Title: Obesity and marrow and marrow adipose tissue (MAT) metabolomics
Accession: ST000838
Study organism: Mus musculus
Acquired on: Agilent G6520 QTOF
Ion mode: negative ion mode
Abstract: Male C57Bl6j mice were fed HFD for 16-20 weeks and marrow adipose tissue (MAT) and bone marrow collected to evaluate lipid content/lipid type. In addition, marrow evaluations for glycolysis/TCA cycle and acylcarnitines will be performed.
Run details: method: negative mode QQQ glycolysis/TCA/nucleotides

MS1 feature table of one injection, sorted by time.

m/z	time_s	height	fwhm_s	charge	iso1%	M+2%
253.018	1780	1.3e3	5	-	-	-
199.807	1780	1.0e3	96	-	-	-
637.350	1780	8.8e2	14	-	-	-
372.136	1780	8.5e2	23	-	-	-
164.839	1780	8.1e2	19	-	-	-
195.035	1783	9.9e2	70	-	-	-
673.347	1783	8.9e2	6	-	-	-
235.925	1783	8.9e2	15	-	-	-
460.231	1783	7.6e2	8	-	-	-
404.998	1784	7.3e2	22	-	-	-
227.204	1785	1.4e3	36	-	-	-
490.277	1785	9.8e2	8	-	-	-
263.058	1785	9.6e2	29	-	-	-
434.299	1785	8.4e2	18	-	-	-
212.931	1786	1.6e3	7	-	-	-
119.021	1786	1.4e3	29	-	-	-
504.289	1786	1.1e3	14	-	-	-
194.990	1786	9.8e2	12	-	-	-
253.220	1786	8.3e2	33	-	-	-
214.914	1786	8.1e2	8	-	-	-
391.122	1786	7.6e2	36	-	-	-
545.287	1787	7.5e2	9	-	-	-
255.825	1788	1.3e3	96	-	-	-
293.181	1788	1.2e3	92	-	-	-
530.313	1788	1.0e3	33	-	-	-
447.269	1788	9.7e2	13	-	-	-
446.235	1788	8.9e2	14	-	-	-
500.270	1788	7.4e2	9	-	-	-
270.908	1789	1.4e3	8	-	-	-
490.281	1789	1.3e3	34	-	-	-
348.882	1789	8.2e2	15	-	-	-
328.021	1790	8.4e2	91	-	-	-
318.070	1790	7.7e2	18	-	-	-
326.025	1791	1.4e3	34	-	-	-
317.096	1791	1.1e3	42	-	-	-
284.272	1792	1.4e3	10	-	-	-
516.277	1792	1.0e3	13	-	-	-
446.243	1792	9.7e2	12	-	-	-
156.947	1792	8.9e2	34	-	-	-
352.861	1793	9.0e2	49	-	-	-
294.892	1794	1.1e3	84	-	-	-
499.282	1794	8.2e2	23	-	-	-
343.111	1794	7.5e2	8	-	-	-
372.139	1794	7.4e2	35	-	-	-
440.875	1795	1.1e3	50	-	-	-
699.360	1795	9.4e2	41	-	-	-
360.145	1795	8.4e2	35	-	-	-
438.970	1795	8.2e2	63	-	-	-
485.266	1796	7.8e2	22	-	-	-
473.272	1798	8.9e2	6	-	-	-
471.262	1798	8.4e2	36	-	-	-
331.100	1799	1.4e3	7	-	-	-
233.061	1799	1.1e3	16	-	-	-
241.219	1800	1.1e3	47	-	-	-
177.040	1800	8.7e2	20	-	-	-
339.204	1800	8.1e2	13	-	-	-
472.248	1801	1.1e3	6	-	-	-
275.107	1801	1.0e3	59	-	-	-
423.093	1801	8.0e2	39	-	-	-
460.243	1802	8.5e2	18	-	-	-
174.061	1802	7.9e2	89	-	-	-
119.020	1803	1.5e3	141	-	-	-
284.268	1803	1.4e3	22	-	-	-
309.102	1804	1.1e3	5	-	-	-
365.892	1805	1.6e3	155	-	-	-
500.264	1805	8.0e2	36	-	-	-
488.969	1805	7.6e2	32	-	-	-
472.255	1806	9.3e2	6	-	-	-
673.350	1806	8.0e2	10	-	-	-
490.284	1807	1.0e3	10	-	-	-
241.220	1807	8.8e2	19	-	-	-
196.906	1807	8.7e2	26	-	-	-
284.271	1808	1.5e3	170	-	-	-
209.062	1808	1.1e3	7	-	-	-
458.224	1808	9.8e2	23	-	-	-
504.282	1808	9.1e2	19	-	-	-
419.223	1808	8.8e2	15	-	-	-
474.260	1808	8.6e2	17	-	-	-
588.960	1808	7.8e2	101	-	-	-
502.262	1810	1.2e3	32	-	-	-
390.134	1810	8.7e2	8	-	-	-
285.102	1810	7.3e2	12	-	-	-
253.021	1811	1.5e3	23	1	21	-
472.249	1812	1.3e3	9	-	-	-
505.285	1812	1.0e3	13	-	-	-
447.272	1812	8.9e2	15	-	-	-
209.067	1813	1.1e3	123	-	-	-
250.041	1813	9.9e2	8	-	-	-
196.904	1813	8.2e2	9	-	-	-
326.024	1814	1.4e3	54	-	-	-
490.278	1815	9.0e2	10	-	-	-
259.925	1816	1.6e3	19	-	-	-
250.049	1816	9.6e2	9	-	-	-
304.066	1817	1.3e3	70	-	-	-
263.059	1817	1.1e3	15	-	-	-
446.240	1817	8.6e2	22	-	-	-
445.230	1817	7.8e2	15	-	-	-
380.908	1817	7.5e2	35	-	-	-
473.267	1818	1.0e3	19	-	-	-
338.901	1819	1.3e3	22	-	-	-
214.917	1819	8.2e2	33	-	-	-
194.989	1819	7.4e2	21	-	-	-
250.985	1820	1.5e3	16	-	-	-
195.034	1820	9.3e2	7	-	-	-
227.206	1820	9.2e2	15	-	-	-
415.180	1820	8.1e2	17	-	-	-
360.142	1820	7.5e2	8	-	-	-
195.908	1820	7.4e2	16	-	-	-
309.106	1821	1.3e3	37	-	-	-
297.034	1821	9.4e2	26	-	-	-
531.294	1821	8.8e2	102	-	-	-
661.375	1821	8.3e2	75	-	-	-
637.338	1821	7.9e2	9	-	-	-
494.972	1823	1.1e3	28	-	-	-
511.285	1823	7.7e2	43	-	-	-
389.126	1824	1.2e3	12	-	-	-
281.252	1824	1.1e3	126	-	-	-
352.863	1824	7.6e2	7	-	-	-
472.251	1825	1.1e3	66	-	-	-
473.275	1825	1.1e3	16	-	-	-
673.349	1825	8.1e2	91	-	-	-
368.886	1825	7.7e2	29	-	-	-
233.061	1826	1.0e3	14	-	-	-
365.033	1826	8.1e2	92	-	-	-
418.232	1827	7.6e2	5	-	-	-
297.156	1828	9.1e2	79	-	-	-
348.884	1828	9.0e2	50	-	-	-
214.917	1828	7.4e2	35	-	-	-
331.101	1829	1.3e3	12	-	-	-
504.295	1830	1.0e3	7	-	-	-
505.279	1830	9.2e2	29	-	-	-
480.974	1830	9.0e2	70	-	-	-
196.998	1830	7.8e2	12	-	-	-
445.236	1830	7.8e2	16	-	-	-
463.272	1831	1.5e3	67	-	-	-
196.906	1831	7.9e2	37	-	-	-
367.891	1831	7.6e2	74	-	-	-
502.267	1832	1.0e3	28	-	-	-
285.103	1832	9.1e2	26	-	-	-
193.056	1832	8.8e2	21	-	-	-
270.942	1832	7.8e2	6	-	-	-
419.212	1833	7.8e2	7	-	-	-
418.234	1835	7.4e2	16	-	-	-
331.105	1837	1.4e3	30	-	-	-
490.282	1837	8.5e2	41	-	-	-
446.240	1837	7.9e2	13	-	-	-
275.110	1839	7.9e2	10	-	-	-
488.964	1839	7.6e2	8	-	-	-
500.272	1839	7.5e2	11	-	-	-
513.298	1840	1.3e3	46	-	-	-
405.000	1840	8.7e2	41	-	-	-
637.342	1840	7.7e2	29	-	-	-
259.923	1841	1.5e3	23	-	-	-
494.977	1841	7.7e2	29	-	-	-
389.125	1842	1.4e3	19	-	-	-
372.138	1842	8.9e2	38	-	-	-
331.924	1842	8.7e2	46	-	-	-
275.107	1843	7.6e2	11	-	-	-
458.225	1843	7.5e2	31	-	-	-
195.909	1844	7.4e2	30	-	-	-
195.037	1845	9.1e2	22	-	-	-
265.152	1846	9.5e2	17	-	-	-
171.140	1846	7.9e2	25	-	-	-
502.257	1847	9.8e2	17	-	-	-
193.056	1847	7.6e2	71	-	-	-
341.038	1848	1.5e3	22	-	-	-
325.187	1849	1.6e3	159	-	-	-
276.935	1850	1.3e3	90	-	-	-
338.900	1851	1.5e3	41	-	-	-
250.983	1852	1.6e3	38	-	-	-
291.102	1852	7.5e2	18	-	-	-
697.353	1852	7.5e2	23	-	-	-
212.932	1853	1.6e3	44	-	-	-
235.925	1853	8.9e2	52	-	-	-
132.870	1853	8.5e2	40	-	-	-
259.925	1854	1.2e3	60	-	-	-
177.042	1855	1.1e3	34	-	-	-
257.823	1855	1.0e3	103	-	-	-
338.974	1855	8.5e2	14	-	-	-
663.345	1856	9.4e2	9	-	-	-
438.970	1856	8.0e2	68	-	-	-
445.234	1856	7.4e2	14	-	-	-
275.109	1857	9.3e2	18	-	-	-
318.065	1857	8.6e2	40	-	-	-
135.897	1857	8.2e2	15	-	-	-
285.098	1857	7.4e2	6	-	-	-
297.034	1858	9.8e2	33	-	-	-
388.136	1859	1.3e3	39	-	-	-
474.259	1860	7.9e2	35	-	-	-
517.282	1862	9.8e2	25	-	-	-
263.063	1862	8.2e2	9	-	-	-
390.134	1862	7.9e2	7	-	-	-
505.283	1862	7.4e2	52	-	-	-
260.921	1863	1.1e3	22	-	-	-
316.068	1864	1.4e3	25	-	-	-
388.139	1865	1.1e3	7	-	-	-
389.124	1865	1.1e3	16	-	-	-
265.152	1865	9.6e2	16	-	-	-
346.096	1866	8.5e2	37	-	-	-
153.871	1866	8.4e2	21	-	-	-
